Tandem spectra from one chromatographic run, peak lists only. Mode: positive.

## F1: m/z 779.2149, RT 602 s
strong (>30%): 355.0699 357.0700 299.0641 356.0679 223.0667 359.0281 764.1901 764.5247 776.5161 438.2876
medium (5-30%): 99.0846 371.1031 467.3119 117.0986 409.2733 285.0092 380.2509 157.1252

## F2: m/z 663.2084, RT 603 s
strong (>30%): 663.1994
medium (5-30%): 661.4392
weak (<5%): 284.8117 117.0991 583.3869 460.3027 659.7141 660.9471 409.7730 505.3365 584.3896 431.2895

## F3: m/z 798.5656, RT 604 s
strong (>30%): 795.5602 108.0897 233.1771 175.1357 447.2931 768.5199 99.0846 186.1264 679.4657 190.9036 779.2009 137.1092 402.2566 796.5631 467.3029 754.7538 438.2851 779.5240

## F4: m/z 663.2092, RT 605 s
strong (>30%): 663.2002
medium (5-30%): 175.1388 661.4582
weak (<5%): 284.8195 496.3358 117.0953 438.2832 461.7979 402.2552 108.0902 525.3507 621.4291 505.3381 115.0811 380.2531 409.7693 460.2937 267.0620

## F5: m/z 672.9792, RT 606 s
strong (>30%): 669.4743 583.3911 233.1778 175.1379 157.1064 429.2953 438.2847 669.9697 670.4761 657.4300 342.7808 380.2517 447.2780 635.4186

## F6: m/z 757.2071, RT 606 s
strong (>30%): 438.2899 409.2710 467.3114 496.3318 525.3536 380.2491 554.3735 447.2983 496.8330 117.0946 467.8148 583.3937 505.3324 389.2563 438.7933
medium (5-30%): 409.7719 313.2012 175.1380

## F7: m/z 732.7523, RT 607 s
strong (>30%): 732.7429
medium (5-30%): 396.0927 721.5004

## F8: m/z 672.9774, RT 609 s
strong (>30%): 525.3441 670.9526 669.9676 380.2540 548.3597 429.2770 409.2654 599.8957 641.4302 670.4914 99.0849

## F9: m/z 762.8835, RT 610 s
strong (>30%): 721.7336 467.3098 496.3311 721.9904 438.2888 525.3513 409.2683 721.4849 447.2945 737.4977 554.3776 613.4081 175.1385 467.8107 722.2418 389.2503 679.4587 117.0954

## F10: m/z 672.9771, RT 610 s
strong (>30%): 496.8423 380.2556 284.8196 409.2755 344.2133 460.3041 410.2563 599.3889 525.3423

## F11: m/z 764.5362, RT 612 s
strong (>30%): 764.5267
weak (<5%): 721.7341 467.8165 737.5009 467.3086 525.3500 438.2923 496.3291 721.4854 554.3724 117.0942 721.9844 186.1295 525.8561 409.2735 496.8346 722.2341 583.3929

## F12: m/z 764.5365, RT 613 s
strong (>30%): 764.5280
weak (<5%): 721.7320 380.2498 438.7921 496.3361 438.2911 389.2545 721.9807 409.2664 737.5051 447.2944 117.0948 525.3489 467.3082 621.4156 679.4603 554.3669 505.3396

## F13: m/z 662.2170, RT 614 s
strong (>30%): 380.2541 117.0948 612.4160 284.8174 438.2913 184.8925 467.3075 525.3573 605.4003 371.2495 635.9235 447.2936 354.0884 659.9376 157.1252

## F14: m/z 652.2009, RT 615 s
strong (>30%): 652.1937
medium (5-30%): 649.1090 649.4396
weak (<5%): 648.7645 117.0952 525.3474 649.7751 447.2954 284.8154 409.2762 526.3441 391.2321 402.2677 233.1837 438.2809 496.8409

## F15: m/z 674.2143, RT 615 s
strong (>30%): 674.2079
weak (<5%): 467.8186 467.3186 284.8198 438.2963 186.1304 233.1791 554.3907 489.3347 505.3408

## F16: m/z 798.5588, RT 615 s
strong (>30%): 798.5533
weak (<5%): 117.0945 795.5403 460.3051 157.1078 525.3553 409.7702 489.3284 409.2709 583.3903 438.2909 518.3405 491.3175 621.4094 115.0818 779.5330 607.4099 431.2868

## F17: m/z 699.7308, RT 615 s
strong (>30%): 699.7243
medium (5-30%): 696.2188 696.4763 696.7340
weak (<5%): 685.4761 698.1352 685.2228 697.8113 697.4843 697.2213 696.9587

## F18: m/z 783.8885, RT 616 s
strong (>30%): 780.5259 764.1981 764.5300 780.7803 117.0969 780.2810 764.8647 284.8166 409.2695
medium (5-30%): 380.2487 87.0490 467.3121 99.0854 782.2982 175.1384 737.5016 612.9131 525.3499

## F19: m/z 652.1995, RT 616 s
strong (>30%): 652.1916
medium (5-30%): 649.4249 648.7812 649.1081
weak (<5%): 649.9112 467.3037 409.2725 108.0912 649.7750 389.2527 650.4207 99.0855 438.2861 555.8641 190.9040 460.8005 609.3846 117.0953

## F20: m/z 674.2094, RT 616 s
strong (>30%): 674.2069
weak (<5%): 80.9523 671.6810 117.0951 554.8668 284.8182 554.3770 612.4015

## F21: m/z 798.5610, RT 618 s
strong (>30%): 798.5524
weak (<5%): 438.2913 795.5465 758.2660 489.3209 496.3312 409.2674 431.2929 758.5229 380.2511 525.3478 518.8504 737.4952 460.7926 175.1377 759.0132 783.8394 190.9048

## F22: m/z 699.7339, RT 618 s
strong (>30%): 699.7247
medium (5-30%): 697.8076 698.1382 697.4717 80.9521 157.1102 696.4758
weak (<5%): 284.8173 467.3122 697.2120 233.1799 460.2967

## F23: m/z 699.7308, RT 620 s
strong (>30%): 699.7220
medium (5-30%): 697.4634 697.8043
weak (<5%): 190.9060 165.1061 392.2535 133.0925 446.2899

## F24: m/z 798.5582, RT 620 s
strong (>30%): 798.5541
weak (<5%): 409.2641 438.2978 489.3242 186.1294 758.2526 795.5471 373.2419 380.2489 117.0973 605.4083 758.0231 175.1366 467.3143 525.3499 758.7510 447.2948 496.3365

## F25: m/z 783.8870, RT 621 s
strong (>30%): 783.8789
weak (<5%): 409.2724 438.2928 117.0954 612.4201 554.3760 496.3355 447.2937 115.0816 780.2825 467.3105 351.2279 99.0850 780.5224 157.1270 780.0322 679.4592 438.7932

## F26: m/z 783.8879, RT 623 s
strong (>30%): 783.8775
weak (<5%): 496.3381 438.2920 409.2707 467.3122 737.4965 525.3491 380.2531 780.2679 496.8331 780.5244 679.4575 612.9138 117.0940 389.2562 438.7885 769.2748 467.8128

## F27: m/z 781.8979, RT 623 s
strong (>30%): 467.3131 438.2911 496.3309 409.2727 779.5381 778.5427 780.2659 554.3716 467.8112 779.0751 447.2914 525.8580 389.2539 779.2092 380.7469 438.7951 380.2545 780.0354

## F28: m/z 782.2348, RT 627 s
strong (>30%): 467.3098 467.8174 496.3308 117.0965 438.2923 447.2938 409.2759 780.0275 505.3320 737.5008 779.5228 780.5236 389.2466 612.4148 554.3721 525.3563 438.7928 525.8525

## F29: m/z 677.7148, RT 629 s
strong (>30%): 677.7101
medium (5-30%): 674.7068 674.2098 674.4618 674.9678 673.9575 675.4633 598.4028

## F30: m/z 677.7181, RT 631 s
strong (>30%): 677.7086
medium (5-30%): 674.4617 674.2142 674.7164 673.9630 675.4509 216.9239

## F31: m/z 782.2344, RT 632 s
strong (>30%): 438.2953 467.3104 496.3335 380.2480 409.2708 737.5040 612.9170 780.2816 779.5412 438.7969 583.3958 554.3827 525.3519 780.0437 496.8304 447.2932 175.1369 621.4169

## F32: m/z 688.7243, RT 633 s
strong (>30%): 688.7185
weak (<5%): 409.2714 447.2924 496.8361 685.2078 454.2923 512.3197 686.8207 685.9431 117.0972 686.4619 467.2921 686.1129 395.2556

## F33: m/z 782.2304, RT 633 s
strong (>30%): 438.2893 467.8102 525.3503 496.3337 380.2505 409.2651 467.3064 583.3906 554.3676 737.5017 780.2738 554.8760 679.4551 780.5227 496.8368 447.2995 505.3427 175.1377

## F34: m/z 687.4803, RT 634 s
strong (>30%): 685.2161 684.9703 684.4682 683.9826 186.1308 687.4777 395.2574 489.8307 117.0957 409.2689 467.3097 460.3112 504.3270 396.2371

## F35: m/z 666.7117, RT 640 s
strong (>30%): 666.7031
medium (5-30%): 663.4541 663.2029 664.4528 663.1119 663.7125 525.8557 89.0627

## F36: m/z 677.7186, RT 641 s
strong (>30%): 677.7090
weak (<5%): 673.9642 674.2150 583.3978 675.9807 489.3235 467.3042 176.0684 562.3770 675.4791 674.7214 117.0960 184.8885 674.4660 621.4095

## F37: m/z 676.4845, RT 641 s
strong (>30%): 673.9589 674.2133 673.4485 673.7025 676.4803
medium (5-30%): 437.7836 583.3943 487.3303 673.5603 674.4482 447.2998 554.8676 380.2498 351.2373 674.9537 446.2914 673.1195

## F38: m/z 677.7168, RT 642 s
strong (>30%): 677.7095
weak (<5%): 674.2145 675.4586 438.2846 674.5146 438.7906 554.3724 577.3737 409.2692 675.9749 380.7514 374.2248 439.2819 416.2703 435.2957 307.1862 674.4594 447.2959

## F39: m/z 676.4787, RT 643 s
strong (>30%): 673.7129 673.4493 673.9598 409.2686
medium (5-30%): 674.2219 467.8109 674.7074 389.2558 438.2761 467.3091 496.3263 436.2800 641.4319

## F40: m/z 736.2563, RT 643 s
strong (>30%): 736.2463
medium (5-30%): 489.3309 725.5086

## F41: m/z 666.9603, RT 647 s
strong (>30%): 666.9569
medium (5-30%): 663.4537 664.4315
weak (<5%): 402.2678 175.1362 454.3160 662.9698

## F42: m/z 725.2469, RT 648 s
strong (>30%): 725.2422
medium (5-30%): 721.4888 710.4904 721.9985 722.4808 710.7576 172.1072

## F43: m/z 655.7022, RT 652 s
strong (>30%): 652.4379 652.1921 651.6923 652.7121 90.9790 438.2894 653.1888 157.1111 216.9230

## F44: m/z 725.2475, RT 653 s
strong (>30%): 709.9756 721.4823 710.4872 216.9218 722.4915 721.9856

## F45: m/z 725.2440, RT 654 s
strong (>30%): 725.2366
medium (5-30%): 721.4840 721.7367 722.2534
weak (<5%): 226.9573

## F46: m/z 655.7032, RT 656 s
strong (>30%): 655.6938
medium (5-30%): 652.2015 652.4442 651.9512 652.7036

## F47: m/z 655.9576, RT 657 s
strong (>30%): 652.4465 653.4614 90.9819 652.9523 373.2400 652.7828 652.6965

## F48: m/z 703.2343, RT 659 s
strong (>30%): 703.2272
medium (5-30%): 699.9764 699.4757 699.7261 688.9649 688.7004 700.4725 435.2872 701.1971

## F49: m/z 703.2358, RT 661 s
strong (>30%): 699.7295 699.9741 700.2389
medium (5-30%): 699.4681 226.9533 218.9222 666.9484

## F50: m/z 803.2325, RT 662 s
strong (>30%): 803.2228
weak (<5%): 496.3288 438.2923 554.3840 409.2682 389.2507 158.9649 784.2180 467.3103 226.9515 525.3447 679.4627 641.4312

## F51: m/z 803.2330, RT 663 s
strong (>30%): 371.2417 761.7617 438.2887 525.3421 554.3772 467.3076 621.4193 583.3930 737.4999 438.7907 468.3224 380.7580 612.9357 612.4067 389.2488

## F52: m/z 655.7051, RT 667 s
strong (>30%): 655.6971
medium (5-30%): 652.1970
weak (<5%): 652.4464 216.9247 158.9656 226.9540 652.7065 554.3709 653.9648 331.2148 651.9609

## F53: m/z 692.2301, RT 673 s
strong (>30%): 692.2205
medium (5-30%): 688.4694 688.9718 689.4677 688.7234
weak (<5%): 688.6780 90.9802 689.2296 690.4523 226.9514

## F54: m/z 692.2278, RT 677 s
strong (>30%): 692.2202
medium (5-30%): 688.4766 688.7185 226.9525 688.9739 216.9252
weak (<5%): 475.3043 409.2789

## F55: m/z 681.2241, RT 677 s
strong (>30%): 679.4644 678.2140 677.9712 525.3536 678.4664 80.9537 677.4677 666.9394

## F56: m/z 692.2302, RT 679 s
strong (>30%): 688.7269 688.9649 216.9239 226.9541 380.2490 411.9392 689.4800

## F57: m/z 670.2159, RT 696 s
strong (>30%): 670.2075
medium (5-30%): 226.9540 158.9659
weak (<5%): 666.9433 216.9246 666.4510 90.9819 667.4493 666.6994 176.0715

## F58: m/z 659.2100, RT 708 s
strong (>30%): 659.2018
medium (5-30%): 158.9687 216.9264
weak (<5%): 226.9525

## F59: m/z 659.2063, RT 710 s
strong (>30%): 659.2006
medium (5-30%): 656.4313
weak (<5%): 216.9298 226.9540 467.3109

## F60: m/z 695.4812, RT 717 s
strong (>30%): 695.4755
medium (5-30%): 226.9530 158.9685 692.4586 693.4486 691.9716 170.0325 692.2341 438.2787 692.7161

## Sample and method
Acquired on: impact
Method: LC-MS C18 positive ESI, maXis Impact
Run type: blank
